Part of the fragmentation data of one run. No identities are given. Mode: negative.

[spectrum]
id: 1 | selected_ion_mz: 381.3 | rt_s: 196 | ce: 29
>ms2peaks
249.1 100.0, 250.0 9.5, 161.0 6.8,
130.8 5.0, 148.9 4.0, 112.9 2.3

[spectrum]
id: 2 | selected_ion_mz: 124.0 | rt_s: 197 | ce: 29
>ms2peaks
61.7 100.0, 79.8 50.7, 123.9 35.6,
79.2 26.1, 104.8 21.3, 103.9 9.4,
91.7 4.9, 59.8 3.8, 105.8 3.4

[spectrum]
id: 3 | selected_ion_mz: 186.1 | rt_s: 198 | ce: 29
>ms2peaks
166.9 100.0, 168.0 56.4, 123.9 46.0,
148.0 44.8, 124.9 39.4, 165.9 37.9,
146.9 34.4, 123.0 26.2, 90.9 23.1,
92.8 21.2

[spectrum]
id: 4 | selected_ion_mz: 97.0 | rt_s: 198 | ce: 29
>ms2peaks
96.8 100.0, 52.8 2.7

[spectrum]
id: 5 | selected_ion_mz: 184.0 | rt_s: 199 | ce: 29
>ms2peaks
166.0 100.0, 165.0 48.9, 88.8 42.5,
138.8 35.1, 140.0 34.4, 146.0 26.4,
141.0 23.9, 120.9 20.0, 146.9 19.7,
91.8 15.3

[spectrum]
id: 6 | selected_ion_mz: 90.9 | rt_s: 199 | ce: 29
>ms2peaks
90.7 100.0, 75.0 0.1

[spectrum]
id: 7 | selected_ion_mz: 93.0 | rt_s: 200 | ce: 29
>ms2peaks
92.9 100.0, 72.9 0.5

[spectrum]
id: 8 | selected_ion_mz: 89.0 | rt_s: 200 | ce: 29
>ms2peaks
88.8 100.0, 88.0 21.6

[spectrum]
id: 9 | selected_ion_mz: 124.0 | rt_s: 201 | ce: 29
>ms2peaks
61.8 100.0, 79.6 78.1, 123.8 31.8,
104.8 21.0, 78.4 11.0, 103.7 6.7,
59.8 4.7, 92.8 2.3

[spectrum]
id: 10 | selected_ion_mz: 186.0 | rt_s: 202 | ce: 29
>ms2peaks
167.0 100.0, 166.0 47.5, 146.9 43.1,
168.0 42.6, 123.9 37.8, 148.0 32.0,
91.9 23.8, 92.8 21.3, 90.9 19.2,
121.9 14.1

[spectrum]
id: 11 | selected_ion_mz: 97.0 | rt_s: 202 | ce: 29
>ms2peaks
96.6 100.0, 52.7 2.6

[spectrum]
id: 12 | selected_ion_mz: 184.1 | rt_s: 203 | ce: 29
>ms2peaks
166.0 100.0, 165.1 85.9, 88.7 56.5,
145.9 31.5, 139.9 27.8, 147.0 27.1,
138.9 24.7, 115.9 23.0, 120.9 21.3,
90.0 18.4

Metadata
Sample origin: Nicotiana tabacum
Preparation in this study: Lyophilized leaf (6 mg) extracted in methanol with recovery standards on a MicroLab STAR system; split for LC and GC. LC-MS on Thermo LTQ in positive and negative ion modes.
Sample: material: leaf; method: LC-MS negative ion mode, Thermo LTQ; strain: White Burley
Project: M-CMV infected Nicotiana tabacum
Accession: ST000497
